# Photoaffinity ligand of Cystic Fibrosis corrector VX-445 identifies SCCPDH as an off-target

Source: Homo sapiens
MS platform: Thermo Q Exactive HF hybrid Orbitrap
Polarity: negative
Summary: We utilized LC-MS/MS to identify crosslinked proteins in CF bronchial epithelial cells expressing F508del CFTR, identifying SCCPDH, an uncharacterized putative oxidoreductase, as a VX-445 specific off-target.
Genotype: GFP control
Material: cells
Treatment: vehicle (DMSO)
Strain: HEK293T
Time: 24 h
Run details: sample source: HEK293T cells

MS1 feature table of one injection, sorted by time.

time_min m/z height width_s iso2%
6.50 179.056 2.3e5 8 -
6.50 215.032 1.9e5 9 -
6.50 225.061 1.7e5 8 -
6.51 269.088 4.3e4 8 -
6.51 161.045 2.8e4 8 -
6.51 119.034 3.1e4 8 -
6.51 101.024 2.5e4 11 -
6.51 217.029 6.4e4 8 -
6.53 164.956 2.6e4 38 -
6.59 514.673 8.3e4 6 -
6.64 211.001 6.0e4 7 -
6.65 199.001 2.4e4 7 -
6.66 129.975 4.2e4 39 -
6.69 261.073 4.4e4 4 -
6.73 245.043 3.9e4 6 -
6.73 209.066 2.5e4 6 -
6.78 134.864 7.5e4 21 -
6.81 134.865 4.5e4 21 -
6.81 299.098 3.2e4 7 -
6.82 132.867 1.4e5 21 -
6.82 136.862 3.9e4 21 -
6.83 303.083 1.4e5 4 -
6.83 325.065 5.3e4 5 -
6.83 285.073 3.1e4 4 -
6.86 146.965 6.0e4 22 -
6.86 302.099 2.7e4 6 -
6.89 266.037 3.3e4 3 -
6.89 334.025 2.6e4 2 -
6.90 250.021 2.7e4 3 -
6.90 351.101 4.5e4 2 -
6.90 188.020 2.5e4 3 -
6.91 198.049 2.1e5 6 -
6.91 215.039 4.8e4 3 -
6.92 436.165 4.6e4 3 -
6.94 545.253 3.8e4 6 -
6.94 676.323 3.4e4 5 -
6.94 112.051 1.0e5 2 -
6.95 107.025 5.3e4 104 -
6.96 700.347 2.5e4 5 -
6.96 654.341 7.8e4 6 -
6.96 106.040 5.0e4 1 -
6.97 261.064 3.4e4 7 -
6.97 261.132 2.0e5 6 -
6.97 131.065 1.6e5 3 -
6.97 523.271 4.4e4 6 -
6.97 84.009 2.6e4 51 -
6.98 237.091 1.7e5 1 -
6.98 785.411 5.6e4 5 -
6.98 392.201 9.0e4 6 -
6.99 131.058 4.3e4 6 -
6.99 239.082 2.4e4 6 -
7.00 226.083 1.2e5 5 -
7.00 105.019 4.8e4 7 -
7.01 274.974 3.4e4 5 -
7.01 339.008 2.7e4 97 -
7.01 112.051 1.8e5 7 -
7.02 383.015 2.7e4 12 -
7.02 124.006 5.0e4 5 -
7.02 134.017 8.5e4 6 -
7.02 635.264 4.7e4 3 -
7.02 170.987 4.3e4 18 -
7.02 138.970 2.4e4 4 -
7.02 766.335 2.4e4 3 -
7.03 368.161 3.0e4 3 -
7.03 504.194 2.5e4 3 -
7.03 185.006 5.1e4 7 -
7.03 373.124 4.6e4 4 -
7.03 291.007 4.2e4 24 -
7.03 146.987 3.4e4 12 -
7.03 373.010 3.2e4 16 -
7.03 390.870 3.2e4 8 -
7.03 131.053 2.8e4 6 -
7.03 337.044 2.7e4 5 -
7.03 128.034 2.6e4 8 -
7.04 134.864 1.0e5 27 -
7.04 115.003 9.8e4 6 -
7.04 242.055 7.1e4 4 -
7.04 134.865 6.5e4 7 -
7.04 235.003 5.6e4 8 -
7.04 147.029 2.9e4 5 -
7.04 390.143 2.5e4 5 -
7.04 232.932 6.7e4 7 -
7.04 485.117 5.0e4 3 -
7.04 136.862 4.7e4 6 -
7.04 299.016 2.9e4 8 -
7.05 191.019 6.9e4 5 -
7.05 226.994 3.9e4 11 -
7.05 526.176 2.5e4 4 -
7.05 638.169 2.5e4 3 -
7.05 192.989 2.4e4 16 -
7.05 431.016 2.4e4 8 -
7.05 187.941 1.6e5 5 -
7.05 264.037 9.2e4 4 -
7.05 202.997 9.2e4 7 -
7.05 267.010 5.3e4 8 -
7.06 611.224 3.2e4 3 -
7.06 229.937 3.1e4 6 -
7.06 249.019 2.5e4 8 -
7.06 287.052 1.5e5 5 -
7.06 217.013 3.9e4 7 -
7.06 376.029 2.4e4 3 -
7.06 220.988 4.7e4 8 -
7.07 360.072 6.1e4 5 -
7.07 597.110 4.7e4 3 -
7.07 475.190 2.8e4 3 -
7.07 466.040 2.6e4 3 -
7.07 497.172 3.3e4 4 -
7.08 112.051 1.1e5 6 -
7.08 371.066 8.3e4 4 -
7.08 106.040 5.0e4 1 -
7.08 188.981 4.7e4 8 -
7.08 317.007 4.0e4 8 -
7.08 302.052 7.1e4 6 -
7.08 138.984 7.0e4 6 -
7.08 251.913 6.8e4 4 -
7.08 252.994 3.9e4 8 -
7.08 285.000 3.9e4 9 -
7.08 472.064 3.7e4 4 -
7.08 399.010 2.6e4 10 -
7.08 193.907 2.6e4 5 -
7.08 381.019 2.5e4 8 -
7.09 190.951 6.8e4 4 -
7.09 334.971 6.2e4 3 -
7.09 210.910 4.9e4 6 -
7.09 208.962 3.3e4 6 -
7.09 305.079 2.8e4 6 -
7.09 212.933 2.4e4 5 -
7.09 244.960 1.9e5 6 -
7.09 356.952 9.0e4 4 -
7.09 468.945 4.7e4 3 -
7.09 483.059 3.5e4 3 -
7.09 334.997 2.9e4 7 -
7.09 367.003 2.8e4 9 -
7.09 91.030 2.4e4 63 -
7.10 342.937 2.5e4 4 -
7.11 490.927 3.1e4 4 -
7.12 230.944 2.8e4 9 -
7.12 378.934 5.2e4 5 -
7.13 312.947 3.5e4 5 -
7.13 217.119 3.3e4 6 -
7.13 178.972 8.3e4 9 -
7.16 485.202 2.5e4 5 -
7.18 373.209 1.8e5 5 -
7.18 409.186 2.6e4 6 -
7.19 434.214 3.3e4 6 -
7.22 127.051 7.5e4 5 -
7.27 146.965 6.1e4 10 -
7.27 374.094 7.7e4 4 -
7.28 430.156 1.2e5 4 -
7.28 252.025 7.8e4 6 -
7.28 192.033 7.3e4 5 -
7.28 347.075 5.0e4 4 -
7.29 231.098 1.7e5 4 -
7.29 171.077 3.7e4 6 -
7.29 203.028 1.9e5 7 -
7.29 215.103 7.5e4 5 -
7.29 238.010 6.5e4 10 -
7.29 130.992 3.7e4 16 -
7.29 337.034 3.4e4 8 -
7.30 96.970 1.4e5 8 -
7.30 431.160 2.4e4 4 -
7.30 202.997 9.4e4 3 -
7.30 94.995 3.7e4 21 -
7.30 434.214 3.2e4 4 -
7.30 409.079 2.5e4 6 -
7.31 332.032 4.2e4 5 -
7.31 327.005 3.8e4 6 -
7.31 412.087 3.0e4 6 -
7.31 178.006 2.7e4 7 -
7.31 110.984 2.0e5 5 -
7.31 116.928 1.7e5 7 -
7.31 176.009 6.3e4 9 -
7.31 72.009 6.2e4 6 -
7.31 400.131 5.6e4 8 -
7.31 410.087 5.2e4 7 -
7.31 355.020 3.5e4 12 -
7.31 291.029 2.9e4 6 -
7.32 237.109 1.1e5 4 -
7.32 245.095 8.7e4 4 -
7.32 230.043 5.1e4 5 -
7.32 159.077 3.4e4 5 -
7.32 147.029 3.1e4 12 -
7.32 399.010 3.0e4 13 -
7.32 136.032 2.9e4 10 -
7.32 72.993 2.6e4 12 -
7.32 423.007 2.4e4 12 -
7.32 92.996 9.9e4 5 -
7.32 259.979 5.6e4 6 -
7.32 152.996 3.2e4 17 -
7.32 273.017 3.2e4 13 -
7.32 433.011 3.1e4 8 -
7.32 308.998 2.9e4 83 -
7.32 275.065 2.8e4 6 -
7.32 276.991 2.7e4 13 -
7.32 468.199 2.6e4 4 -
7.32 186.998 2.6e4 6 -
7.32 244.098 2.4e4 4 -
7.33 115.003 1.4e5 4 -
7.33 209.004 3.6e4 13 -
7.33 286.026 2.8e4 5 -
